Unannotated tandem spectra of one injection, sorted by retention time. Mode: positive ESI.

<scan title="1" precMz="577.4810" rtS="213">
<x>69.0732 95.0874 175.1456 209.1510 279.2307 293.2472 309.2143 333.2787 389.3878 391.3590 401.3489 405.3778 411.3254 413.2658 415.3522 419.3442 419.3858 427.3529 435.3398 445.3656 447.3520 463.3812 487.4244 489.4612 513.4678 515.4378 517.4295 523.4551 541.4650 542.4561 559.4119 559.4730 560.4621 568.9277 575.6429 577.4807</x>
<abundance>15 13 18 28 22 24 14 12 27 148 18 59 13 50 19 13 13 13 38 24 30 50 14 14 43 14 14 78 120 15 19 355 23 15 19 1000</abundance>
</scan>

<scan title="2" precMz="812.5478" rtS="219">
<x>184.0718 629.4769 753.4671 794.5297 809.9172 812.5407</x>
<abundance>23 127 162 10 7 1000</abundance>
</scan>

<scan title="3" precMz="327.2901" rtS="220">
<x>59.0501 67.0572 80.9746 97.1014 98.9834 147.1158 152.0611 153.0703 171.0763 174.9915 175.0158 203.1050 215.0248 228.0969 233.0338 250.9994 251.0489 251.0550 253.1438 285.2762 295.2266 309.0667 309.2838 327.2884</x>
<abundance>30 48 106 87 1000 48 323 337 26 757 78 168 400 327 288 272 125 62 31 133 34 104 139 827</abundance>
</scan>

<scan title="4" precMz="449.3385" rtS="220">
<x>59.0623 431.3826 449.3424</x>
<abundance>548 160 1000</abundance>
</scan>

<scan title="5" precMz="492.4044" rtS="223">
<x>59.0652 86.0961 88.1108 102.0905 102.1273 124.9967 149.0236 163.0189 227.1758 248.1624 251.0468 307.1070 363.1726 363.1966 379.1665 380.1744 390.3043 419.2221 419.2367 433.2669 433.3333 436.2407 451.3495 475.2967 475.3979 492.4002</x>
<abundance>13 10 28 27 1000 15 38 22 13 14 170 298 469 14 34 42 26 31 216 54 97 32 46 757 95 385</abundance>
</scan>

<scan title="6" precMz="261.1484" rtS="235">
<x>98.9743 99.9790 116.9842 140.0014 140.9588 141.0035 158.0140 158.9245 158.9945 159.0320 160.0368 177.0453 178.0409 200.9274 201.0234 201.0618</x>
<abundance>1000 290 46 265 68 161 36 18 153 276 127 127 38 40 101 142</abundance>
</scan>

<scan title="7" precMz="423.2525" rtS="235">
<x>59.0640 119.0856 149.1285 214.9867 276.9986 303.2631 362.9814 363.1803 363.2328 363.2589 363.3189 365.1073 391.3555 405.3062 405.3460 405.3724 406.3553 423.2495</x>
<abundance>27 9 26 25 28 7 8 8 16 14 16 16 8 9 26 166 9 1000</abundance>
</scan>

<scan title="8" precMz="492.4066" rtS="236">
<x>60.0825 88.1095 102.0905 102.1268 163.0187 251.0450 307.1084 307.2218 363.1706 380.1645 419.2342 419.2521 436.2295 475.2936</x>
<abundance>21 16 17 1000 14 85 172 19 464 54 223 45 58 382</abundance>
</scan>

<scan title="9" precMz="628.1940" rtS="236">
<x>73.0513 207.0295 223.0649 241.0727 250.9657 266.9972 268.9768 281.0516 285.0078 297.0808 299.0594 341.0171 355.0684 359.0285 371.1005 389.1104 415.0378 429.0917 435.3810 445.1202 475.2971 526.8942 546.3623 593.1525 611.1669 611.3076 611.3257 611.4698 628.1957</x>
<abundance>22 65 162 36 13 120 12 138 24 97 74 122 745 64 1000 36 29 139 20 243 16 22 28 37 45 18 44 49 445</abundance>
</scan>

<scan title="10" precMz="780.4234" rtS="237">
<x>184.0719 219.1703 242.0752 340.0839 340.1030 534.2508 544.2418 559.2792 562.2516 621.4827 720.7578 721.4415 724.3547 752.4097 763.5105 778.0567 780.4155</x>
<abundance>118 6 9 6 6 5 24 12 25 6 5 5 8 12 5 7 1000</abundance>
</scan>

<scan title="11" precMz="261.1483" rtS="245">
<x>98.9745 99.9789 99.9939 140.0007 140.9657 141.0025 159.0322 160.0367 201.0613</x>
<abundance>1000 231 37 343 175 437 743 273 444</abundance>
</scan>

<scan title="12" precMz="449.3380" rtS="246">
<x>59.0621 449.3428</x>
<abundance>945 1000</abundance>
</scan>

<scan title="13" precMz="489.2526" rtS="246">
<x>204.9809 273.1111 317.1019 335.1212 353.1172 471.3813 489.2551</x>
<abundance>228 45 246 235 76 59 1000</abundance>
</scan>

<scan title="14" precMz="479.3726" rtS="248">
<x>71.0854 85.1036 88.1122 89.0588 89.1164 125.0580 149.0955 151.0745 153.0541 163.0747 165.0912 177.0903 179.1048 181.0855 191.1035 219.1367 223.1330 233.1550 237.1506 247.1680 251.1643 265.1772 279.1970 293.2099 303.2255 307.2266 321.2416 335.2572 349.2733 363.2437 391.3227 413.2713 419.3543 461.3630 462.3832 479.3750</x>
<abundance>12 21 500 20 95 22 14 46 139 16 49 50 30 14 13 20 32 15 23 27 13 30 37 42 17 62 53 41 12 12 55 26 306 209 14 1000</abundance>
</scan>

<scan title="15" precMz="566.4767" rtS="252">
<x>88.1122 135.1164 147.1157 161.1318 243.2091 259.2381 286.2424 311.2948 362.2560 369.3514 428.2985 479.3731 506.2747 548.3827 549.3885 549.4377 566.4778</x>
<abundance>271 8 16 18 12 8 9 34 7 533 5 20 9 12 6 17 1000</abundance>
</scan>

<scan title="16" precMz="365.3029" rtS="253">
<x>88.1120 185.0402 203.0526 347.2999 365.3033</x>
<abundance>7 51 100 13 1000</abundance>
</scan>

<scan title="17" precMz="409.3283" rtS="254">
<x>57.0703 123.1152 133.1025 149.0211 150.0267 167.0337 168.0329 196.1258 349.2318 349.3307 351.2571 391.3542 392.2857 392.3409 409.3282</x>
<abundance>11 32 11 52 56 6 6 20 27 81 14 19 67 86 1000</abundance>
</scan>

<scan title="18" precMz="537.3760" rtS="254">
<x>519.4697 537.3777</x>
<abundance>124 1000</abundance>
</scan>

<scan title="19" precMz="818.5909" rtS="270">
<x>184.0723 635.4640 678.4740 718.5004 747.4478 759.4587 762.4484 782.5748 800.5786 818.5909</x>
<abundance>149 128 20 29 9 195 6 6 64 1000</abundance>
</scan>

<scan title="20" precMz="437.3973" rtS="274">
<x>81.0730 121.1020 149.0227 150.0236 167.0355 210.1841 217.0522 227.1756 235.0634 261.0412 261.0615 279.0510 307.2986 375.2749 377.1256 377.2902 392.2865 395.1351 395.1425 395.3890 405.3701 419.3904 437.3942</x>
<abundance>39 106 157 79 28 62 79 65 33 242 35 286 75 124 1000 638 275 85 170 43 86 460 502</abundance>
</scan>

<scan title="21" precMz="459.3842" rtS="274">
<x>135.1210 207.1019 301.1386 305.2424 399.3064 400.2645 459.3802</x>
<abundance>17 62 182 81 57 43 1000</abundance>
</scan>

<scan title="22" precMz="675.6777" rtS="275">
<x>86.0955 125.0022 171.1130 184.0724 185.0754 186.0769 321.3129 338.3422 615.4316 616.1778 657.5183 675.6802</x>
<abundance>35 28 20 1000 339 146 54 386 74 211 166 209</abundance>
</scan>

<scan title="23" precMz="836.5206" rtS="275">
<x>184.0705 618.3253 653.4462 653.4841 707.3668 763.4378 777.4572 777.4922 818.5708 819.5058 836.5298</x>
<abundance>20 30 17 24 16 11 140 6 19 8 1000</abundance>
</scan>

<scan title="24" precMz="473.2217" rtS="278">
<x>57.0713 117.0095 147.0194 147.1160 159.0193 165.0301 210.9906 215.0816 229.0013 249.0668 305.0334 305.1294 361.0961 361.1928 387.1479 417.1594 417.2554 473.2224</x>
<abundance>12 17 115 43 15 49 29 10 50 51 43 98 94 250 11 1000 139 503</abundance>
</scan>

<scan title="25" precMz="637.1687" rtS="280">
<x>128.9510 164.9542 192.9580 215.1476 223.0520 239.0455 271.2082 279.1144 315.0579 328.9734 333.0650 337.0200 393.0856 397.0570 415.0276 417.0823 433.1542 453.1165 453.1471 463.0457 469.1214 479.0810 509.1849 525.1827 565.2454 577.2137 581.1047 581.2425 605.3994 619.5377 620.4885 621.3132 637.1681</x>
<abundance>11 21 39 10 39 17 35 38 39 11 18 65 87 18 12 59 21 52 12 13 57 138 106 295 49 14 1000 922 24 19 17 392 944</abundance>
</scan>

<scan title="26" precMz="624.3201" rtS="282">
<x>215.1427 216.1441 217.1471 223.0518 224.0550 225.0565 226.0584 245.1810 271.2055 272.2071 273.2105 279.1144 280.1176 281.1198 282.1215 297.1218 335.1747 336.1832 337.1825 338.1853 380.0960 398.0631 400.0655 434.1600 435.1605 436.1622 454.1225 455.1292 456.1305 510.1886 511.1908 512.1938 567.2533 567.2784 568.2564 624.3204</x>
<abundance>14 13 9 33 30 14 10 8 14 20 16 24 35 32 9 11 7 19 18 10 8 6 8 16 21 13 6 43 38 23 104 163 31 7 107 1000</abundance>
</scan>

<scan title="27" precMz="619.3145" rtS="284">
<x>279.1159 431.1214 509.1841 565.2442</x>
<abundance>987 307 1000 527</abundance>
</scan>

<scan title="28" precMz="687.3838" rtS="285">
<x>184.0710 627.3191 645.3283 646.3006 652.7663 687.3804</x>
<abundance>59 1000 649 587 12 72</abundance>
</scan>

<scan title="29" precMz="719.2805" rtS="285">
<x>184.0734 325.0872 335.0766 367.0976 451.1537 465.3346 471.1034 491.0652 603.1952 643.2940 659.2562 677.2717 701.5557 719.2792</x>
<abundance>155 7 6 15 10 5 12 5 17 6 33 37 19 1000</abundance>
</scan>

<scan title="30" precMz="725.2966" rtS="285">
<x>184.0723 542.5099 622.3132 623.3278 624.3207 641.2104 641.2516 643.2933 668.2085 683.2338 684.2357 725.2914</x>
<abundance>24 10 17 14 24 14 22 1000 21 33 298 481</abundance>
</scan>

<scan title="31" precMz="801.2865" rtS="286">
<x>184.0725 185.0762 643.2908 782.5786 783.5721 783.6488 801.2812</x>
<abundance>237 41 461 16 1000 15 480</abundance>
</scan>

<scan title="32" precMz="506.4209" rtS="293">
<x>88.1127 116.1109 267.1237 304.9152 376.2961 404.3685 418.3769 435.2904 445.8598 446.3696 488.4363 506.4231</x>
<abundance>1000 15 11 36 13 56 57 58 29 68 15 529</abundance>
</scan>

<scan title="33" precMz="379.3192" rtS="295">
<x>95.0859 137.1381 172.9422 214.9536 250.0851 319.0062 361.3228 379.3197</x>
<abundance>23 27 11 46 37 52 44 1000</abundance>
</scan>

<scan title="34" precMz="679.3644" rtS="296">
<x>59.0625 184.0683 511.2610 679.3633</x>
<abundance>83 7 6 1000</abundance>
</scan>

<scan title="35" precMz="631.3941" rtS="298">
<x>472.3241 500.3229 558.4699 571.3209 572.3529 572.3747 575.3347 631.4031</x>
<abundance>14 29 10 8 5 16 11 1000</abundance>
</scan>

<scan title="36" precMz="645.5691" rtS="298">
<x>88.1138 184.0772 525.8949 558.4515 583.8681 585.8835 628.4283 645.5680</x>
<abundance>97 7 7 12 13 9 22 1000</abundance>
</scan>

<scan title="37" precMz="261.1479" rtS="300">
<x>56.9668 98.9753 99.9786 99.9931 116.9826 140.0045 141.0049 158.9903 159.0303 160.0009 160.0311 200.0630 219.0731</x>
<abundance>52 1000 425 69 112 123 82 44 131 131 262 147 51</abundance>
</scan>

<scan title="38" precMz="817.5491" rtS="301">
<x>163.1108 179.1048 184.0708 203.1405 219.1736 364.1874 470.2275 526.2911 538.2883 576.2701 582.3535 632.3340 688.3939 744.4650 800.5182 817.5485</x>
<abundance>60 13 5 6 326 5 32 11 6 86 5 165 153 17 21 1000</abundance>
</scan>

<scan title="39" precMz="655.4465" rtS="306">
<x>59.0621 301.1434 331.1305 377.1282 469.1191 526.1920 582.2422 613.2668 614.4452 638.3096 638.4465 653.4269 655.4422</x>
<abundance>77 23 16 26 38 61 36 11 33 191 34 45 1000</abundance>
</scan>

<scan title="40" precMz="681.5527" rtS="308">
<x>468.4739 474.4656 492.4767 498.4858 621.3121 622.4772 679.3757 681.5511</x>
<abundance>24 15 15 182 22 385 12 1000</abundance>
</scan>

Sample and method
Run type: pooled QC
Method: QTOF positive mode
Data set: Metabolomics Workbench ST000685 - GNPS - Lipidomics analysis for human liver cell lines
